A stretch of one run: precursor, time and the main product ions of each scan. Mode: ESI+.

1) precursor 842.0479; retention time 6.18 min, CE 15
120.0813	325
129.1029	218
781.9364	185
798.0215	305
798.2309	356
798.2464	284
798.4387	244
798.6290	594
798.8293	572
799.0331	295
813.8206	182
824.4267	180
839.0655	184
842.0489	999

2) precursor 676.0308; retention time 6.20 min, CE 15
110.0716	642
129.1024	845
143.1179	589
178.1353	756
209.1009	819
292.1858	743
377.1540	658
436.1669	679
525.7969	730
562.3191	653
580.3818	781
618.7903	704
650.9473	999
660.6804	858

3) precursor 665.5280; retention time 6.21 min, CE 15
84.0815	513
110.0715	999
120.0818	539
129.1033	776
226.1050	504
233.1675	542
413.2394	504
527.5914	619
558.2809	831
558.6183	637
563.3286	504
583.6627	884
583.8878	734
665.5325	955

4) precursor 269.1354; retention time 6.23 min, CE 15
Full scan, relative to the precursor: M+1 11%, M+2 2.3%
50.0134	480
55.0022	450
63.0075	461
64.9314	513
68.9092	794
84.8973	801
88.9250	486
109.0966	574
114.9435	660
115.0539	681
126.9390	720
180.9694	484
220.8390	480
269.1358	999

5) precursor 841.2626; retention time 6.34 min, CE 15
84.0817	493
86.0966	687
110.0719	999
120.0809	566
129.1014	799
817.6597	499
827.8317	899
832.7787	772
833.7051	545
834.6862	483
835.9343	575
837.1998	481
837.8716	667
838.2224	808

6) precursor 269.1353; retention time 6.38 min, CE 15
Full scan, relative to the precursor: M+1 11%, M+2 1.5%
50.9288	296
50.9622	339
51.9749	493
55.0521	611
55.9835	359
64.0540	316
66.8913	296
75.0669	346
79.9038	377
85.8817	341
86.9530	409
98.0486	322
106.0213	908
108.9245	999

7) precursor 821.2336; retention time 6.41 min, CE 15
84.0807	667
86.0956	433
110.0695	554
120.0811	999
649.5129	423
797.5652	410
798.5792	392
802.4256	544
808.3993	410
812.5357	490
818.2097	799
818.4121	540
819.1920	408
819.3040	564

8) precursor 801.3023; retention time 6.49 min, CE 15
110.0730	999
120.0799	882
176.9784	478
482.2699	524
590.2282	422
611.7698	460
625.0088	530
709.3848	554
744.5485	638
745.0613	633
745.3311	558
761.4150	619
796.8112	431
797.0059	464

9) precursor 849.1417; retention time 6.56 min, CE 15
110.0726	467
120.0812	853
129.1015	451
196.7760	999
250.9878	655
740.0947	535
784.7034	454
809.2258	454
817.2182	551
823.0557	730
837.4751	503
842.1003	781
842.9872	736
845.3340	464

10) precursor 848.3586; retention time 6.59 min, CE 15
51.9750	710
62.0093	795
79.9658	692
92.1268	818
100.0105	664
112.8583	777
117.8350	712
122.0907	999
414.8735	621
785.3931	890
791.6328	654
796.0253	731
835.6577	751
842.1033	803

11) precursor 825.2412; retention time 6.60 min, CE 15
108.0200	543
130.0502	417
239.2284	999
385.1372	583
477.7440	439
567.2038	866
705.4567	583
739.8564	537
769.9075	600
774.9299	531
778.2219	558
818.0596	600
818.6411	670
821.1380	676

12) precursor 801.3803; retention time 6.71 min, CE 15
84.0445	805
84.0806	705
86.0968	519
129.1029	999
159.0921	637
185.7787	531
732.8619	588
760.7710	633
760.8578	661
775.0227	700
783.9731	553
784.9346	536
791.4520	616
794.3962	686

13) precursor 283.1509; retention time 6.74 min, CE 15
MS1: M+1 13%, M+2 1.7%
52.0303	598
57.0682	520
61.0115	592
80.9220	999
80.9524	674
86.1134	608
89.1041	660
93.8891	560
100.0441	583
167.1067	531
192.2442	569
201.1599	741
210.7834	699
283.1479	756

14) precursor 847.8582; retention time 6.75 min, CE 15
84.0441	589
84.0809	999
86.0967	682
129.1019	605
159.0920	532
802.4897	617
809.0895	439
809.4542	641
816.7939	723
828.4680	877
829.8811	445
830.0829	794
831.4832	444
842.2158	670

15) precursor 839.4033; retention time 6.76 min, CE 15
86.0974	685
129.1032	675
145.0424	797
742.8892	485
753.6931	999
756.1511	944
777.8532	696
807.4364	696
810.1155	830
820.4180	708
825.1902	704
826.7220	814
828.0044	881
828.3258	548

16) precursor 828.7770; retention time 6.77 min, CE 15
84.0446	774
84.0809	698
86.0969	652
129.1025	855
591.3844	999
733.1493	612
773.5203	454
782.3270	495
784.4109	679
803.0272	735
805.2264	634
806.3007	431
818.8043	496
819.0112	784

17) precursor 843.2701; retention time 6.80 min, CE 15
84.0818	886
86.0966	797
120.0813	734
129.1021	904
706.7596	643
741.9177	677
792.7188	659
795.1888	754
798.2242	635
805.4461	639
809.8336	846
821.0988	612
822.7695	999
827.3214	712

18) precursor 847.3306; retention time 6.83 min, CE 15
84.0442	538
84.0810	635
129.1026	521
766.7562	639
782.1268	489
786.4012	633
797.7039	999
820.6193	469
829.2428	691
830.7958	676
831.3036	547
840.6558	547
840.8576	689
843.5480	762

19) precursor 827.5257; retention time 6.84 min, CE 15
120.0808	496
714.8168	582
728.8109	587
743.2205	420
755.6642	537
761.4947	472
773.0760	604
784.5582	454
802.6003	884
805.0146	644
807.8968	577
820.2277	592
820.4852	999
825.8900	714

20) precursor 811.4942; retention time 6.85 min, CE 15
84.0812	778
120.0811	754
129.1009	592
184.0753	648
669.0859	519
735.2777	464
739.7123	458
753.7799	808
765.5578	999
783.6248	599
787.8451	860
789.4151	557
801.0470	538
803.3665	483

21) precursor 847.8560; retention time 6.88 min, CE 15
70.9563	999
417.0021	519
755.4595	850
788.0923	420
799.0432	439
802.2444	487
808.2448	433
820.9534	492
822.8815	476
824.9670	720
833.8605	811
835.6867	411
835.7382	617
838.1989	833

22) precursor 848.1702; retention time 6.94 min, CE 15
87.8641	521
170.9702	528
269.2225	500
721.3539	632
766.0078	616
782.0481	445
803.0215	600
805.4073	412
813.7842	416
824.8193	414
836.6113	531
841.2690	476
841.6575	999
845.8148	475

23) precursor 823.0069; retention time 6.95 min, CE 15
110.0725	290
438.5165	476
660.0351	278
708.3511	267
752.0237	316
765.3693	284
791.1088	664
797.7768	999
798.4017	382
802.2509	278
810.9281	312
811.8127	574
817.2043	286
820.4523	316

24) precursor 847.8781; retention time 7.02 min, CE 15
56.9718	461
65.9460	658
110.0699	565
539.6441	999
540.8834	449
769.5585	464
789.1544	624
802.7343	647
816.9801	757
830.7806	779
833.2896	472
843.3129	525
844.3545	538
845.1666	763

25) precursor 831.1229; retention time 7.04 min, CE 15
84.0445	568
171.1131	422
419.8013	380
457.1962	344
695.3472	550
699.6761	458
723.0972	376
732.3918	330
763.1533	348
769.3981	532
791.6368	999
793.3521	568
801.3687	380
828.3607	532

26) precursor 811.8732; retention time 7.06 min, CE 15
86.0963	273
152.1461	151
184.0733	999
235.7348	182
653.6708	165
712.8665	155
742.0320	167
757.5677	165
761.8509	300
774.2486	196
788.5896	608
799.8546	212
804.6337	161
805.7941	190

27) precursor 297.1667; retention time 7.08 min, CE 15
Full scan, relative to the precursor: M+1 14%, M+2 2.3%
52.9507	101
54.8956	96
56.0281	67
56.9123	115
71.9552	93
76.9390	112
77.9950	86
78.0309	217
92.8584	64
112.8894	172
122.0465	118
167.1748	145
173.1243	66
297.1666	999

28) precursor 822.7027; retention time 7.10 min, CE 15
84.0816	690
113.9706	784
139.0881	518
159.0911	690
656.9169	643
717.1147	518
747.6196	518
748.2068	575
757.8091	591
786.3085	701
790.5054	539
795.8000	643
815.1518	649
819.7114	999

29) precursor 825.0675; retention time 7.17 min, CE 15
110.0736	435
130.0657	441
273.1021	435
290.1589	435
322.0072	423
340.9658	652
353.4178	999
451.2066	394
615.8960	670
721.3647	729
753.1564	599
773.3985	423
808.8539	670
809.0190	447

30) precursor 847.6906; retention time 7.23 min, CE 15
79.0814	859
477.5762	632
759.9777	886
771.0503	624
783.4153	672
800.9541	720
805.4035	999
819.8823	670
821.1779	536
835.3084	654
836.6432	509
840.8535	758
842.9453	546
844.8110	763

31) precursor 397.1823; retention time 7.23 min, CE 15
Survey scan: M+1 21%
101.9821	59
123.9747	53
172.0876	45
178.9126	45
181.1022	44
261.1172	45
266.1402	47
267.8477	60
299.1829	66
306.8860	62
357.1542	51
374.7565	54
390.7828	50
397.1831	999

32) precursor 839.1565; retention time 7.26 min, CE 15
261.0997	720
284.1242	859
524.7561	779
548.9574	604
578.9070	662
629.9625	999
727.5472	790
746.8447	790
752.6074	825
775.3629	801
787.7053	674
792.3958	779
804.5703	813
805.4388	964

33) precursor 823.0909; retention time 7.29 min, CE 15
57.0641	394
59.9621	325
93.0198	476
98.8599	416
126.9018	309
127.8558	305
165.9730	409
210.1684	419
232.7805	357
282.0229	355
641.3464	340
794.8981	373
807.1871	999
819.3588	565

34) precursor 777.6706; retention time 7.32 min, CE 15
101.0706	863
141.0644	728
168.0622	694
438.2121	779
470.7596	745
508.5172	779
617.3057	728
659.9736	779
670.3394	728
709.6957	694
724.2022	694
765.7410	999
770.8649	796
775.8977	796

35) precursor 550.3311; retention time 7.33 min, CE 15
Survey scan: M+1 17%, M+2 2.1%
139.0723	22
183.9255	19
184.8905	19
187.0949	18
294.8819	36
315.1893	37
344.7955	17
389.7757	18
430.6701	20
436.2266	23
457.9961	18
510.6577	19
525.8086	19
550.3318	999

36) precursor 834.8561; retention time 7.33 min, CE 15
424.0314	563
427.2392	884
428.6916	692
517.7646	756
532.2824	563
552.2450	858
618.3479	704
654.3606	602
683.0487	563
698.9277	628
712.9194	743
790.3633	999
828.9468	845
831.4465	628

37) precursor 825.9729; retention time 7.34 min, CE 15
141.0683	999
208.1103	991
225.1598	624
268.1701	624
369.2034	611
394.7314	666
489.2238	846
595.3249	721
713.0540	846
755.4742	785
760.7329	833
778.8663	666
796.4271	763
806.3506	763

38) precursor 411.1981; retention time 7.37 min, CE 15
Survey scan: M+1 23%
54.9196	104
62.9083	122
67.0479	93
71.0685	84
71.8765	58
75.0775	70
76.9251	75
127.8315	77
172.0136	64
196.8021	74
253.2623	60
293.1447	66
386.0281	68
411.1981	999

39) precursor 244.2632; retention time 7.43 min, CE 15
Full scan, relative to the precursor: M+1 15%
52.0461	854
52.9455	951
55.0087	842
61.9052	529
66.0601	578
69.0526	752
70.0826	909
73.9096	566
74.0779	614
78.8984	680
83.9331	999
161.0579	759
211.0375	614
244.2666	759

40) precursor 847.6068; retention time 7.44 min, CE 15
129.1028	724
136.0760	756
173.9679	554
456.1970	541
720.8051	713
757.4071	808
770.6174	936
784.7153	808
790.6951	566
803.2594	999
814.7748	636
819.7982	662
824.3239	853
831.4282	643

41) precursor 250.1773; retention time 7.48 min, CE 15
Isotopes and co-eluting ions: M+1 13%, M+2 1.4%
119.0845	320
132.9030	657
133.9158	156
137.1335	230
149.9067	999
150.9135	307
167.0334	181
167.9207	673
178.0764	271
185.8710	156
185.9278	162
192.9089	197
193.1002	673
194.0916	263

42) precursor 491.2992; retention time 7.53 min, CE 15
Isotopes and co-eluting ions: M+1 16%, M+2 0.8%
118.8418	26
126.8801	14
130.9617	12
158.0428	20
161.1360	21
214.0484	16
244.2936	14
296.1821	22
355.3844	23
391.4146	15
406.9253	17
430.2830	13
485.5706	15
491.2993	999

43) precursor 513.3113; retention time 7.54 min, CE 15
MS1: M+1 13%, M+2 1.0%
145.0163	23
207.8019	22
243.1216	23
336.3139	52
344.1931	20
426.2159	25
431.4250	25
451.8661	19
454.7604	25
457.4374	35
469.7508	19
497.4343	23
509.2364	22
513.3117	999

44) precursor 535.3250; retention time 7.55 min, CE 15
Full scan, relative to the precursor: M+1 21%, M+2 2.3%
125.0013	36
161.1301	37
184.0763	144
295.2715	34
308.9677	33
361.1510	62
459.9211	32
464.6695	40
483.3366	28
486.0708	64
495.5246	30
500.3057	76
529.5647	42
535.3258	999

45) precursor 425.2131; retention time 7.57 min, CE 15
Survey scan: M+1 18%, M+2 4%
50.9341	15
51.9058	15
51.9200	19
51.9572	14
56.9052	13
74.9977	31
102.0315	14
198.9446	17
201.2303	17
229.1440	14
257.1735	15
376.0791	32
383.6748	14
425.2131	999

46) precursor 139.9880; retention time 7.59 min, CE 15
98.9611	999
98.9659	163
100.9581	205
101.9578	365

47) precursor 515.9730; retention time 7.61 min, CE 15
169.0922	90
209.1207	98
233.0179	98
294.3312	113
317.1093	98
331.1818	172
333.9882	94
340.7748	106
370.7331	94
378.7631	113
387.1399	106
477.1982	184
486.8120	102
515.9745	999

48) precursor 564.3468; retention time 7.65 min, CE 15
63.9267	24
74.9809	33
81.9467	24
84.0352	51
89.8713	59
105.9574	29
123.0866	55
157.0876	37
161.2080	59
162.8828	25
184.0743	26
224.8123	28
237.9708	25
564.3464	999

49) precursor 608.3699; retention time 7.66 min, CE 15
227.2348	26
239.2185	42
485.5208	22
507.9836	31
529.8698	25
531.2741	24
553.0147	22
554.8472	22
558.3432	35
561.0229	20
564.6636	27
565.3304	23
570.3286	22
608.3716	999

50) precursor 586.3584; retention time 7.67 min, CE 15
86.0973	13
113.0183	18
117.9431	27
222.7662	15
304.0869	14
312.1646	16
435.8975	16
450.9627	15
515.9646	14
527.2526	13
565.0056	23
565.3279	20
565.5333	25
586.3607	999

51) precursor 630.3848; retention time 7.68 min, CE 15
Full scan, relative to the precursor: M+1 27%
219.0663	26
272.0177	19
345.7210	21
382.8019	20
437.8456	22
476.3695	21
478.7820	24
503.2855	22
569.2840	24
570.3395	19
573.1618	25
615.4899	27
630.3769	505
630.3870	999

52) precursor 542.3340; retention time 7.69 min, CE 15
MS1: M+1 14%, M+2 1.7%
184.0784	23
231.0939	13
289.0542	12
383.9850	23
397.7490	17
484.7969	15
487.2704	24
520.2848	19
520.6382	27
520.9843	17
521.7859	15
528.2083	14
535.8073	13
542.3340	999

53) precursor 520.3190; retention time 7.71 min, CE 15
69.9344	75
73.9906	85
82.0267	83
84.9182	48
98.8795	86
117.9603	85
121.0434	124
145.8263	73
158.1493	107
183.2065	58
211.7937	56
332.1405	101
507.5317	52
520.3193	999

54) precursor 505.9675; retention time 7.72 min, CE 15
154.9728	60
207.1378	77
216.2379	288
222.7939	71
225.0473	71
281.9314	346
308.3337	317
329.1372	60
434.2327	98
466.6923	61
469.9975	50
486.1032	61
491.0142	97
505.9678	999

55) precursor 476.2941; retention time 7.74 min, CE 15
55.0555	74
95.1017	52
125.0941	61
196.8737	96
203.0438	70
229.1416	57
229.1521	59
230.1423	53
257.1786	51
267.7256	86
288.2688	52
461.9339	55
468.2814	50
476.2923	999

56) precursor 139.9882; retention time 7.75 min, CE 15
98.9579	85
98.9627	120
103.8822	999
120.9780	55
129.0656	107

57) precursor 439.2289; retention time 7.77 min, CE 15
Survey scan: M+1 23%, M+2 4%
57.9123	108
62.9586	84
73.0574	62
74.0827	92
79.1112	61
105.9058	87
143.9857	103
148.9426	105
165.9199	95
229.1414	63
278.0892	61
344.4081	90
361.2233	63
439.2307	999

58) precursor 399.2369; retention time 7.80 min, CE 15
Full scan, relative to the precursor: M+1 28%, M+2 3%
119.1425	486
153.0953	486
156.9799	440
158.9763	567
184.0729	741
210.2419	521
213.1257	474
246.0533	521
262.8659	544
264.2645	988
302.1117	590
302.2401	999
349.1617	451
399.2391	532

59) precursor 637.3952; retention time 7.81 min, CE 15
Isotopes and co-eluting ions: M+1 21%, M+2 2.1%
132.9304	53
377.8255	13
382.6733	16
384.9302	13
417.2356	13
464.6995	13
537.4449	13
540.3329	25
561.0065	14
570.7032	13
580.9299	16
610.6781	14
632.3792	12
637.3951	999

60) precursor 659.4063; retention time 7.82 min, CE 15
78.8770	25
140.1404	31
165.0060	19
221.0953	21
227.0574	20
271.2830	41
474.8520	20
515.0240	22
519.0487	23
558.1639	24
643.0479	29
649.7277	33
656.7128	22
659.4066	999

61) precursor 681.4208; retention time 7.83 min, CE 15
221.1407	63
290.1626	47
343.0695	64
404.7382	66
417.1985	50
419.0266	48
501.1855	89
553.5829	59
579.8409	53
615.3875	63
639.0455	122
642.0879	66
681.4128	999
681.4289	916

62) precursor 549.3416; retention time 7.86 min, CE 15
170.0928	17
256.2976	22
327.8271	20
358.1328	19
358.9946	19
403.3304	26
415.8659	20
452.7213	24
503.0267	20
509.7695	22
525.9728	27
525.9830	42
527.7928	19
549.3414	999

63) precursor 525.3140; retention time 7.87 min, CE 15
155.0082	55
341.3042	87
383.2120	81
389.2085	84
416.7079	124
458.6963	70
477.2444	72
491.2995	57
491.9465	64
503.6054	63
505.2795	111
506.3150	93
515.8056	97
525.3160	999

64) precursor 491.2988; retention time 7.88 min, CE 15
203.0969	22
308.1713	37
319.9313	26
330.7362	25
350.7973	50
354.8903	25
359.1561	22
389.9554	25
466.9577	45
472.2781	49
473.2455	39
485.2866	25
485.3156	25
491.2988	999

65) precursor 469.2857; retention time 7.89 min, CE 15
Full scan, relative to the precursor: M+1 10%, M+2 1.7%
109.1024	40
131.9693	22
156.9806	23
187.1458	31
189.9608	34
303.9101	49
338.2550	29
364.7309	48
365.1201	28
371.4323	24
392.9991	30
450.4780	50
455.9603	37
469.2869	999

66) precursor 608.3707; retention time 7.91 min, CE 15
77.8934	18
84.0171	18
101.1222	19
137.0003	16
151.0255	22
225.1596	19
330.9188	100
332.2573	16
336.8406	17
352.4326	15
477.6940	17
596.9630	78
600.5614	24
608.3719	999

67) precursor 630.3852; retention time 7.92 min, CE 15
89.0591	13
103.0537	11
114.9704	10
167.0822	13
478.8719	10
557.2556	12
572.6425	10
579.6617	12
592.0222	12
594.3492	13
596.3430	25
620.1489	14
627.9587	12
630.3853	999

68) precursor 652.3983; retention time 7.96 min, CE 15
391.2301	25
458.2533	33
475.8940	33
529.0548	36
553.6935	26
559.9719	44
582.7596	46
613.5071	58
618.8539	34
623.3785	29
630.3812	35
633.3842	31
640.0339	33
652.3984	999

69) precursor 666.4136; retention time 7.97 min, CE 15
182.0652	24
210.7836	19
471.9751	16
505.2930	37
523.6808	18
525.7075	19
529.8192	28
565.3325	15
576.2406	23
585.6284	25
610.3282	21
615.6743	20
663.4763	17
666.4152	999

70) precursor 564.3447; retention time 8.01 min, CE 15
384.7734	18
403.7129	9
459.8237	10
460.0325	12
506.2852	11
520.6282	11
529.3135	15
534.9762	10
540.1947	19
544.6620	19
544.9830	19
545.6542	10
552.3631	10
564.3462	999

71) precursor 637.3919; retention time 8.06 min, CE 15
94.8806	7
373.0472	5
385.7626	5
585.4688	6
587.5913	6
599.0170	5
637.3928	999

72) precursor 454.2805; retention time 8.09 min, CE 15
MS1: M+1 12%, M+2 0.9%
89.0613	12
115.0523	12
123.0663	12
225.9217	209
245.3110	12
292.7632	12
323.8961	15
326.9895	12
345.1183	12
398.6802	25
412.7051	14
413.2576	16
413.5017	17
454.2815	999

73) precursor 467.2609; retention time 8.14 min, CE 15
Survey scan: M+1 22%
62.9291	18
86.0959	28
124.9987	15
125.0035	16
139.1345	11
184.0740	230
251.0849	12
266.1529	11
301.8412	11
327.8412	11
349.2589	13
382.7209	13
405.8762	14
467.2605	999

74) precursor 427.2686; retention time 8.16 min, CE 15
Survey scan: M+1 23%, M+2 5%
69.0349	918
125.0600	626
145.0172	999
152.0102	693
193.1551	918
226.2172	816
240.0883	754
267.1969	612
285.2066	816
345.1876	550
358.0968	754
364.4240	714
365.6934	612
400.7405	591

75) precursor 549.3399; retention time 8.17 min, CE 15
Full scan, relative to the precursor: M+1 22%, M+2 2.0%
549.3412	999
549.6630	12
549.6730	14

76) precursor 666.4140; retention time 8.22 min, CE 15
665.4080	12
665.4438	63
666.4141	999
666.6436	6
666.7373	56

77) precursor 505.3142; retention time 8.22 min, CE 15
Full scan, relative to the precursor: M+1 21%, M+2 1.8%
184.0751	6
372.4088	5
505.3151	999

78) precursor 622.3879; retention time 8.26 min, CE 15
621.4147	21
622.3889	999
622.4214	12
622.7114	104

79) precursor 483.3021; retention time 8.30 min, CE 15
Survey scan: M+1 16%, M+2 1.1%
160.0586	6
172.1118	9
271.1517	9
358.0849	8
358.6614	8
360.2112	7
361.1942	7
373.2184	9
446.2683	10
449.2260	6
460.8630	6
462.6933	7
478.9672	6
483.3011	999

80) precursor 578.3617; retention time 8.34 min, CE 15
577.3803	7
577.3937	10
578.3616	999
578.4316	6
578.5728	6
578.6847	254

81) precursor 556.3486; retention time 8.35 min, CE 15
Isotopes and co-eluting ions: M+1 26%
555.5260	6
556.3000	8
556.3484	999
556.3864	5

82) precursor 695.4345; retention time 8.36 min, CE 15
88.8264	13
695.4348	999

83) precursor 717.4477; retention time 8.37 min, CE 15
93.8625	28
717.4474	999

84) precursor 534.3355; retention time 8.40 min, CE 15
533.3289	10
534.3049	5
534.3351	999
534.6594	245

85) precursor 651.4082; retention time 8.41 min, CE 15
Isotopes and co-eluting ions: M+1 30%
651.4080	999
651.7275	10
651.7424	26

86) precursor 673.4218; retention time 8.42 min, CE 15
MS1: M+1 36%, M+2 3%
672.0778	9
672.4081	10
673.0854	5
673.3848	7
673.4215	999

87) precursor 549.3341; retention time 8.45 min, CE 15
86.0965	20
89.0619	16
385.2659	18
386.2776	23
409.7502	15
437.2548	18
438.3681	16
452.9252	21
489.1651	15
507.2707	17
521.7557	16
522.2849	20
546.3510	15
549.3359	999

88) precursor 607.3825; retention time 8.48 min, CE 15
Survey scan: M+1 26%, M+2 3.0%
57.9955	5
607.3818	999

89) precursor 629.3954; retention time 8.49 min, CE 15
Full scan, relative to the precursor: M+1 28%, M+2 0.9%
628.0536	11
628.3875	15
629.3956	999
629.6277	5
629.8635	7

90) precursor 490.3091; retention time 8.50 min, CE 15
101.0970	6
104.1076	8
124.9989	12
184.0732	21
313.2849	6
347.2026	6
387.8522	5
401.2478	6
485.5418	6
490.3095	999

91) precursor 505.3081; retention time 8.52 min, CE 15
299.1799	10
311.1075	17
312.8820	11
345.2441	11
411.4597	10
419.3101	24
441.0750	10
443.3518	11
467.2488	11
479.9354	14
480.2517	13
484.7986	10
487.2173	12
505.3074	999

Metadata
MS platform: Waters SYNAPT G2-S
